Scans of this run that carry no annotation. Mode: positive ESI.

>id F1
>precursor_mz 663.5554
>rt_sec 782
m/z int
223.138 52
335.287 50
463.410 38
521.416 54
523.474 35
547.556 47
551.326 52
650.527 50
659.559 55
660.563 843
661.365 49
661.527 106
661.568 174
663.554 999

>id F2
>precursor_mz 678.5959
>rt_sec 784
m/z int
307.263 304
313.279 280
337.267 272
433.394 408
616.535 280
617.546 400
618.571 655
633.550 280
670.190 296
675.452 360
675.556 344
676.527 288
676.584 591
678.606 999

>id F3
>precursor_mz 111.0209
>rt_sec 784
m/z int
79.004 535
88.006 999
92.051 226
93.940 178
106.016 321
109.022 833

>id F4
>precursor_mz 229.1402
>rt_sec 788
m/z int
141.055 44
145.955 87
150.959 61
187.978 44
188.976 70
214.060 85
229.142 999

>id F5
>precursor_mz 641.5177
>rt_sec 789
m/z int
130.044 68
146.073 72
337.270 76
367.393 106
575.487 72
595.519 72
623.558 84
638.150 57
638.520 65
639.388 119
639.464 135
639.537 162
639.942 63
641.510 999

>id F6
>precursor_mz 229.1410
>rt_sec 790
m/z int
118.967 192
119.976 91
145.933 169
167.065 88
202.094 91
229.141 999

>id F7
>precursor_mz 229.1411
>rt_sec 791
m/z int
119.974 112
148.089 57
163.964 57
168.073 77
186.978 66
211.104 33
229.139 999

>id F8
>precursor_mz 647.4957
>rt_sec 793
m/z int
162.103 326
167.017 347
186.985 347
189.005 296
199.147 398
201.006 367
203.024 500
337.268 438
339.159 449
339.288 418
468.282 306
516.887 408
644.501 336
645.526 999

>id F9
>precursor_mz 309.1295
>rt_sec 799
m/z int
101.068 62
192.064 62
200.063 65
241.126 99
249.075 59
288.107 50
307.256 124
309.134 999

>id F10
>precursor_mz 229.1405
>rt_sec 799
m/z int
119.981 138
124.085 63
142.987 42
146.966 54
148.080 50
151.076 48
163.968 36
186.974 38
190.105 71
227.125 82
229.141 999

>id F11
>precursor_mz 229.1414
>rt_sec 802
m/z int
119.974 88
128.966 80
145.955 114
149.073 63
159.066 40
163.969 97
183.977 37
184.889 63
186.983 208
187.092 66
211.124 66
229.139 999

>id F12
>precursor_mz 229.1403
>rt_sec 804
m/z int
90.976 62
95.065 59
108.042 59
117.058 101
119.968 68
142.995 68
146.982 59
165.964 39
182.891 39
186.982 115
229.143 999

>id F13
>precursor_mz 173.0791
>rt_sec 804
m/z int
87.047 164
173.078 999

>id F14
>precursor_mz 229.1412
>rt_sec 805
m/z int
142.970 47
187.057 64
189.111 161
193.161 111
229.141 999

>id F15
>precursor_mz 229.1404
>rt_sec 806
m/z int
129.975 110
145.957 72
148.090 165
163.966 265
184.882 131
186.982 183
189.114 96
202.145 134
229.140 999

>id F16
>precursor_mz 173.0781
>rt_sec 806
m/z int
126.090 93
128.144 85
131.076 100
173.079 999

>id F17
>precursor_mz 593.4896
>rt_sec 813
m/z int
87.046 27
97.099 30
221.202 27
309.249 28
309.330 38
310.312 196
311.324 34
328.345 40
528.808 30
573.514 32
574.536 25
575.517 30
590.561 46
593.491 999

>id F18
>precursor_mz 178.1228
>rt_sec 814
m/z int
119.048 197
135.926 66
137.923 66
138.912 94
161.104 72
178.125 999

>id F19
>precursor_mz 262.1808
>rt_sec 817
m/z int
144.985 44
175.114 80
178.110 77
180.042 51
219.144 70
233.896 59
235.900 77
262.180 999

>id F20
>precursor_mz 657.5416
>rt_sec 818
m/z int
83.085 24
123.039 15
282.279 36
298.998 14
309.288 15
377.308 18
396.228 31
476.466 15
557.657 15
638.612 48
654.517 33
655.434 51
655.527 335
657.543 999

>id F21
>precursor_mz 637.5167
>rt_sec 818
m/z int
83.087 35
231.200 35
273.182 88
309.327 63
310.307 70
330.254 734
331.250 77
374.271 46
529.474 37
538.530 36
593.608 45
622.451 75
635.495 437
637.519 999

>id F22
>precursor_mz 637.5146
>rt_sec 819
m/z int
175.146 15
273.188 20
330.253 360
331.253 71
594.601 15
619.566 20
635.495 187
637.518 999

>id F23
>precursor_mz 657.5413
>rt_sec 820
m/z int
264.269 78
282.282 75
300.288 62
356.355 27
396.213 27
534.309 28
570.221 27
615.534 29
620.599 35
638.602 49
639.608 77
654.502 29
655.530 429
657.545 999

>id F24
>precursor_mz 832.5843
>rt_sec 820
m/z int
86.097 116
146.981 220
184.071 128
216.922 68
574.366 64
627.526 64
637.519 124
649.506 169
649.532 175
650.531 113
662.452 135
773.502 364
774.510 178
832.592 999

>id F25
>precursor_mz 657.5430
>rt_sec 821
m/z int
264.272 62
282.277 115
283.285 42
292.301 32
300.295 57
319.192 36
396.222 88
495.731 33
620.592 53
638.604 138
639.608 77
654.505 34
655.529 468
657.543 999

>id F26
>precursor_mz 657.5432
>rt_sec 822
m/z int
162.797 43
174.059 45
264.273 129
282.277 121
283.287 61
300.291 185
396.229 65
619.568 40
620.598 113
638.607 198
640.617 53
655.223 39
655.526 328
657.544 999

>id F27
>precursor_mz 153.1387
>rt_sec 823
m/z int
124.087 58
153.139 999

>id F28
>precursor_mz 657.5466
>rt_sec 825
m/z int
123.094 40
254.282 53
264.266 78
265.263 54
282.277 152
300.290 142
335.242 45
347.258 48
620.437 54
638.615 198
639.603 68
654.516 51
655.526 238
657.546 999

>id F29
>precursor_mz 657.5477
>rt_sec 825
m/z int
84.043 34
90.057 33
264.268 51
265.255 82
282.275 140
300.285 58
301.294 30
602.585 39
638.614 149
639.635 46
640.618 54
655.439 55
655.527 316
657.546 999

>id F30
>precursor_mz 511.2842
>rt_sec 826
m/z int
142.939 999
151.150 108
160.948 47
176.968 54
256.264 65
260.169 59
265.136 52
312.169 59
319.132 61
445.911 63
465.371 54
509.271 77
509.490 54
511.289 241

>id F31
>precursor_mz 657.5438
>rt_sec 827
m/z int
263.089 29
263.158 36
264.266 53
270.273 26
282.283 56
301.292 44
310.350 40
356.351 26
511.373 29
555.762 28
594.158 28
638.601 146
655.532 287
657.545 999

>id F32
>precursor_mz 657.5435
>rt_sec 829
m/z int
153.003 28
204.089 31
250.259 30
254.288 31
291.190 29
300.288 95
609.948 31
620.438 53
638.610 146
653.976 29
655.321 29
655.459 52
655.525 274
657.544 999

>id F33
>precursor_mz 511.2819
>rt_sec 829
m/z int
142.917 80
142.939 999
144.936 80
169.029 76
215.179 80
254.107 91
273.121 84
317.172 80
319.223 114
365.206 99
463.185 72
508.323 133
509.539 72
511.287 399

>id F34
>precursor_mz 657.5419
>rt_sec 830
m/z int
164.927 49
267.132 35
282.284 68
289.175 43
396.219 108
400.300 37
535.548 42
587.130 35
620.436 63
621.458 60
639.593 40
653.962 35
655.524 506
657.541 999

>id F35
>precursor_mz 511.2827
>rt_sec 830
m/z int
142.938 999
144.943 52
179.161 48
220.061 55
265.250 52
345.925 63
417.156 42
464.355 48
509.235 46
511.277 378

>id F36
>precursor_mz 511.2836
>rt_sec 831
m/z int
99.079 53
142.939 999
160.929 68
327.148 41
338.705 76
407.101 61
451.262 47
508.490 70
509.372 82
511.283 344

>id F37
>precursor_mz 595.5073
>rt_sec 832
m/z int
119.084 61
142.938 276
264.225 54
310.302 75
440.393 68
476.463 68
511.292 175
537.322 61
543.386 80
546.533 70
593.396 59
593.488 204
593.636 56
595.503 999

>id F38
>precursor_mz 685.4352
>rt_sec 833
m/z int
90.055 27
223.130 33
543.561 30
581.972 26
620.413 26
620.452 26
640.465 27
641.435 30
647.470 31
682.555 26
682.630 67
683.552 221
683.644 46
685.433 999

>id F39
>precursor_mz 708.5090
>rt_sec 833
m/z int
327.076 269
383.142 322
439.205 488
495.262 593
496.270 228
551.322 468
552.340 447
607.393 999
608.396 262
637.523 338
638.523 192
663.458 969
664.458 322
708.507 967

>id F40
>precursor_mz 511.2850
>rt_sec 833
m/z int
87.106 82
142.940 999
144.934 63
256.264 66
378.005 71
406.779 53
411.384 71
451.799 58
484.836 58
506.358 58
508.975 69
509.207 87
509.448 63
511.285 227

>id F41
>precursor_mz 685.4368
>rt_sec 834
m/z int
338.894 15
619.570 14
620.429 32
647.491 18
664.471 13
664.618 18
681.538 15
682.555 21
682.637 38
683.401 23
683.561 142
683.633 18
683.729 14
685.436 999

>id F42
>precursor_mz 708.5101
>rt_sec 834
m/z int
327.081 247
383.142 217
439.202 359
440.213 78
495.266 635
496.261 235
551.330 430
552.329 182
607.391 549
608.393 233
637.514 311
663.456 999
664.458 412
708.509 898

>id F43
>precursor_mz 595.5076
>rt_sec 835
m/z int
142.936 163
148.121 31
170.154 33
455.226 36
511.289 167
513.288 33
529.499 36
546.502 71
574.530 89
575.539 45
592.296 33
592.478 35
593.482 97
595.505 999

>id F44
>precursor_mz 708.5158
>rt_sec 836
m/z int
383.139 179
439.205 498
440.209 191
495.266 910
496.266 250
551.327 726
552.337 175
607.393 756
608.393 328
609.400 164
637.516 335
663.453 820
664.466 387
708.512 999

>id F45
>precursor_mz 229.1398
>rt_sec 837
m/z int
119.971 19
163.962 64
182.086 24
184.889 29
186.981 27
188.975 112
190.048 37
211.112 20
229.140 999

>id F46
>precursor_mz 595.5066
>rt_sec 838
m/z int
133.097 32
142.939 109
154.160 31
264.272 31
310.297 40
457.288 34
510.418 35
511.279 100
512.293 56
555.506 54
574.531 77
575.535 54
593.494 56
595.506 999

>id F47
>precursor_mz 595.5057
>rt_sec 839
m/z int
142.938 229
151.109 44
163.096 63
164.921 77
310.321 59
460.250 40
511.288 36
512.272 73
546.470 33
574.533 45
580.447 66
592.406 38
593.492 100
595.504 999

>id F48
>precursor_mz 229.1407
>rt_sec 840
m/z int
115.963 36
119.975 66
137.987 48
144.991 43
145.952 38
149.073 64
163.965 104
186.980 40
211.127 74
229.141 999

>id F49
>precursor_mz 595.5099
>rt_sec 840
m/z int
142.936 115
144.944 43
181.164 41
292.299 38
316.851 36
425.399 55
428.315 55
460.430 45
511.290 65
512.287 77
575.541 43
576.552 67
593.489 136
595.505 999

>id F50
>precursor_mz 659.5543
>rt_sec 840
m/z int
90.037 39
184.897 57
201.003 49
223.171 43
265.210 39
307.268 121
337.163 57
348.251 39
396.211 113
653.175 43
656.527 78
657.484 122
657.543 735
659.562 999

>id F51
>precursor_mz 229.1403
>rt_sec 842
m/z int
105.948 46
137.984 66
145.949 66
160.095 107
163.007 160
163.949 66
163.969 58
181.983 58
185.201 46
210.264 102
212.118 46
229.140 999

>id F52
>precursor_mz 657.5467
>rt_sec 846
m/z int
321.827 104
350.285 77
352.187 98
372.060 95
395.129 104
450.258 74
539.459 89
620.437 218
623.439 83
654.519 110
654.937 175
655.527 500
655.583 156
657.543 999

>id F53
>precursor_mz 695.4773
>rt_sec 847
m/z int
80.949 233
244.026 78
599.320 72
635.512 256
636.504 158
637.480 181
637.521 725
638.521 613
682.584 81
691.604 95
692.463 308
692.583 150
693.507 92
695.479 999

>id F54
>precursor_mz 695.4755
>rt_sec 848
m/z int
80.948 460
82.944 252
131.001 118
135.045 142
635.497 315
636.507 205
637.514 999
638.528 283
639.511 150
643.539 118
691.552 110
692.449 126
693.474 106
695.466 649

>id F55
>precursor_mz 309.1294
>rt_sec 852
m/z int
109.104 88
137.054 95
140.907 67
153.959 77
171.984 60
173.135 60
177.128 95
191.146 81
193.114 95
206.159 109
279.227 98
307.189 70
307.264 506
309.128 999

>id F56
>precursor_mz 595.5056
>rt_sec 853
m/z int
177.084 30
184.889 33
225.040 38
264.266 70
292.301 60
529.493 35
530.502 35
575.554 31
576.571 65
577.566 48
592.576 35
593.371 45
593.484 104
595.505 999

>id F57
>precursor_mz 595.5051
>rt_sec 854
m/z int
142.935 53
229.099 48
282.275 102
292.300 64
516.285 55
521.675 52
575.558 64
576.565 116
577.533 55
577.587 86
592.418 90
592.458 59
593.503 138
595.499 999

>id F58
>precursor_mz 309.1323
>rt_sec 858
m/z int
90.977 38
137.097 50
151.152 98
165.155 50
180.141 41
195.170 57
209.071 69
225.139 29
251.158 43
262.230 38
266.228 55
307.124 93
307.265 72
309.131 999

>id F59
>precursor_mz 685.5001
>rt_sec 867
m/z int
133.091 42
301.183 52
617.510 999
618.456 67
618.513 285
619.509 59
620.449 43
682.537 76
683.562 158

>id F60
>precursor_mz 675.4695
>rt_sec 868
m/z int
80.949 999
82.946 522
265.245 117
272.120 95
311.298 102
520.485 127
615.528 173
617.522 325
618.495 117
619.525 120
671.562 134
672.558 198
673.570 152
675.460 593

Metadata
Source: Mus musculus
MS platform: maXis
Preparation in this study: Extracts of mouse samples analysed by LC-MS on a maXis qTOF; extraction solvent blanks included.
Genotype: wild type
Model: MUP-uPA
Title: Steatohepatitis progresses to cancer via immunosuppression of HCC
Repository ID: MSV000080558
